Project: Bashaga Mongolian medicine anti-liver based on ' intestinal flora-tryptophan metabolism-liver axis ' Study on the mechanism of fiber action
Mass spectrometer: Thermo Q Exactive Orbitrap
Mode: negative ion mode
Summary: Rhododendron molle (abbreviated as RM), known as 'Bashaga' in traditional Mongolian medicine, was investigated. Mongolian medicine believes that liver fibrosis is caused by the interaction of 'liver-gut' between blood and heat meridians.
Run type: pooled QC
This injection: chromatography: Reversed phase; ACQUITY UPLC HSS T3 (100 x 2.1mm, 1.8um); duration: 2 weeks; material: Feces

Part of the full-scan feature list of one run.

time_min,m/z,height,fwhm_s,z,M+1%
12.21,328.0520,1.7e5,9,-,-
12.21,186.9049,1.5e5,26,-,-
12.21,144.0192,7.9e4,39,-,-
12.21,218.8761,7.4e4,9,-,-
12.21,109.9982,7.2e4,15,-,-
12.21,166.0216,7.0e4,11,-,-
12.21,216.9443,5.9e4,15,-,-
12.21,148.0141,5.7e4,23,-,-
12.21,124.9538,5.7e4,15,-,-
12.21,171.9095,3.2e4,13,-,-
12.21,115.0024,3.1e4,13,-,-
12.21,167.0353,2.5e4,45,-,-
12.21,244.0013,2.4e4,36,-,-
12.21,259.9502,2.4e4,17,-,-
12.21,123.9009,2.3e4,17,-,-
12.24,161.0095,4.5e5,34,-,-
12.24,741.8085,4.0e5,62,-,-
12.24,244.8964,3.2e5,53,-,-
12.24,169.0146,2.6e5,47,-,-
12.24,826.7857,2.5e5,51,-,-
12.24,220.9480,2.5e5,43,-,-
12.24,197.9055,2.3e5,51,-,-
12.24,249.8916,2.1e5,58,-,-
12.24,218.9055,1.9e5,41,-,-
12.24,142.9228,1.8e5,21,-,-
12.24,196.0256,1.5e5,34,-,-
12.24,141.0195,1.2e5,45,-,-
12.24,121.9983,1.2e5,43,-,-
12.24,121.0031,1.2e5,43,-,-
12.24,107.9549,1.1e5,26,-,-
12.24,250.8916,1.0e5,41,-,-
12.24,132.0191,1.0e5,30,-,-
12.24,724.8184,9.8e4,19,-,-
12.24,203.0203,9.7e4,45,-,-
12.24,228.9040,9.0e4,11,-,-
12.24,107.0237,8.9e4,15,-,-
12.24,235.8434,8.6e4,9,-,-
12.24,115.8857,8.2e4,23,-,-
12.24,146.0349,8.0e4,30,-,-
12.24,140.0243,7.7e4,21,-,-
12.24,118.0033,7.6e4,21,-,-
12.24,184.9139,7.6e4,11,-,-
12.24,139.9282,7.6e4,19,-,-
12.24,171.0302,6.7e4,11,-,-
12.24,188.9031,6.2e4,26,-,-
12.24,560.8585,5.8e4,32,-,-
12.24,328.8299,5.1e4,17,-,-
12.24,230.8809,5.1e4,13,-,-
12.24,136.0252,4.9e4,23,-,-
12.24,606.4812,4.7e4,19,-,-
12.24,133.9984,4.5e4,45,-,-
12.24,363.9874,2.8e4,11,-,-
12.24,183.9334,2.5e4,15,-,-
12.24,154.0400,2.3e4,26,-,-
12.24,136.9691,2.3e4,21,-,-
12.28,469.8859,2.1e5,88,-,-
12.28,159.9181,1.9e5,39,-,-
12.28,554.8633,1.2e5,92,-,-
12.28,109.0030,5.9e4,32,-,-
12.28,194.0101,5.6e4,19,-,-
12.28,236.9786,4.3e4,15,-,-
12.28,172.0143,2.8e4,24,-,-
12.28,487.8736,2.5e4,49,-,-
12.31,162.9127,4.3e5,39,1,15
12.31,106.0033,2.2e5,43,-,-
12.31,163.9109,1.4e5,23,-,-
12.31,199.0255,1.2e5,15,-,-
12.31,150.9904,8.6e4,11,-,-
12.31,211.0255,2.9e4,30,-,-
12.31,281.9916,2.8e4,34,-,-
12.35,580.9700,2.6e5,8,-,-
12.35,582.9675,1.1e5,8,-,-
12.35,177.9076,1.1e5,26,-,-
12.35,115.9531,7.8e4,15,-,-
12.35,197.0098,7.2e4,28,-,-
12.35,175.0253,5.6e4,36,-,-
12.35,143.9210,4.6e4,23,-,-
12.35,243.9947,4.5e4,21,-,-
12.35,155.0353,4.4e4,19,-,-
12.35,378.1564,3.7e4,19,-,-
12.38,578.9728,2.5e5,8,-,-
12.38,249.9194,1.9e5,30,-,-
12.38,326.8343,1.2e5,32,-,-
12.38,639.8409,9.5e4,47,-,-
12.38,198.9035,8.2e4,17,-,-
12.38,475.8811,7.3e4,45,-,-
12.38,187.0253,7.3e4,47,-,-
12.38,145.9177,6.6e4,36,-,-
12.38,166.9342,6.5e4,17,-,-
12.38,161.9391,6.3e4,15,-,-
12.38,423.2570,6.1e4,13,-,-
12.38,402.8956,4.6e4,11,-,-
12.38,114.0084,4.5e4,26,-,-
12.42,165.9340,4.4e5,43,-,-
12.42,409.2050,2.8e5,6,-,-
12.42,809.7956,3.7e4,47,-,-
12.45,603.4951,7.5e4,11,-,-
12.45,286.8838,6.8e4,28,-,-
12.45,157.8999,6.4e4,23,-,-
12.45,626.7930,5.5e4,24,-,-
12.45,117.0195,4.2e4,26,-,-
12.45,165.9228,3.8e4,17,-,-
12.49,456.8387,1.1e5,36,-,-
12.49,403.9028,6.9e4,64,-,-
12.49,115.9522,6.3e4,26,-,-
12.49,228.8533,5.7e4,24,-,-
12.49,250.9400,4.1e4,13,-,-
12.53,200.8506,8.3e4,32,-,-
12.53,598.9160,6.0e4,17,-,-
12.53,230.9860,4.7e4,39,-,-
12.53,193.9292,3.9e4,15,-,-
12.56,236.8166,4.2e5,30,-,-
12.56,235.8196,2.9e5,32,-,-
12.56,739.7658,1.3e5,30,-,-
12.56,218.8244,1.3e5,30,-,-
12.56,511.2732,1.2e5,15,-,-
12.56,237.8168,1.1e5,24,-,-
12.56,824.7426,1.0e5,26,-,-
12.56,116.9238,9.9e4,19,-,-
12.56,261.8388,8.9e4,21,-,-
12.56,737.7233,8.3e4,24,-,-
12.56,183.9159,5.9e4,24,-,-
12.56,624.9154,5.6e4,13,-,-
12.56,189.9342,4.7e4,11,-,-
12.56,180.8895,3.7e4,24,-,-
12.56,256.7907,3.6e4,17,-,-
12.56,241.8487,3.3e4,15,-,-
12.60,399.8560,4.3e5,30,1,12
12.60,569.8110,3.2e5,30,1,20
12.60,654.7886,2.7e5,26,1,25
12.60,482.7914,1.4e5,26,-,-
12.60,439.3791,1.1e5,11,-,-
12.60,187.9284,7.0e4,15,-,-
12.60,822.7002,6.4e4,17,-,-
12.60,215.8454,4.6e4,17,-,-
12.60,907.6777,3.4e4,28,-,-
12.63,411.3480,1.4e5,9,1,15
12.63,652.7460,9.9e4,24,-,-
12.63,909.7196,6.5e4,26,-,-
12.63,202.8624,5.6e4,22,-,-
12.63,578.7456,5.2e4,15,-,-
12.63,312.8841,4.9e4,21,-,-
12.63,202.9054,4.6e4,26,-,-
12.63,541.3196,2.4e4,24,-,-
12.63,527.3043,2.4e4,15,-,-
12.67,100.9595,2.7e5,26,-,-
12.67,493.2992,7.4e4,15,-,-
12.71,483.3149,4.2e5,22,1,28
12.71,253.7935,3.0e5,11,1,23
12.71,200.8854,1.7e5,19,-,-
12.71,567.7684,1.5e5,28,1,37
12.71,437.3636,1.4e5,13,1,46
12.71,186.9105,9.8e4,39,-,-
12.71,153.8675,7.9e4,13,-,-
12.71,299.7762,7.0e4,22,-,-
12.71,493.7685,5.9e4,19,-,-
12.71,219.8323,5.8e4,6,-,-
12.71,580.1165,5.8e4,15,-,-
12.71,523.2734,4.5e4,9,-,-
12.71,399.7013,4.4e4,13,-,-
12.71,183.8551,4.4e4,19,-,-
12.71,245.8486,4.3e4,19,-,-
12.71,663.7231,4.1e4,24,-,-
12.74,232.8250,1.4e5,22,-,-
12.74,495.1391,9.3e4,11,-,-
12.74,408.7908,7.2e4,26,-,-
12.74,144.9164,6.3e4,19,-,-
12.74,637.7978,5.2e4,15,-,-
12.74,463.2887,4.9e4,15,-,-
12.74,395.8192,4.1e4,11,-,-
12.74,220.8214,2.4e4,17,-,-
12.78,552.8206,6.6e4,15,-,-
12.78,199.8638,6.0e4,15,-,-
12.78,231.8989,6.0e4,30,-,-
12.78,382.9429,5.0e4,17,-,-
12.78,231.9046,4.8e4,13,-,-
12.81,178.8432,1.7e5,17,-,-
12.81,180.8412,1.7e5,17,-,-
12.81,547.2712,1.0e5,7,-,-
12.81,507.3145,7.7e4,13,-,-
12.81,411.1652,6.6e4,9,-,-
12.81,312.1720,5.8e4,26,-,-
12.81,578.0739,3.7e4,11,-,-
12.81,480.7485,3.4e4,15,-,-
12.81,550.7786,3.3e4,13,-,-
12.85,191.9500,6.1e4,19,-,-
12.85,193.9339,5.6e4,22,-,-
12.89,383.1893,9.6e4,9,-,-
12.89,150.8885,8.6e4,13,-,-
12.89,479.2831,5.0e4,19,-,-
12.92,129.9746,3.6e5,15,-,-
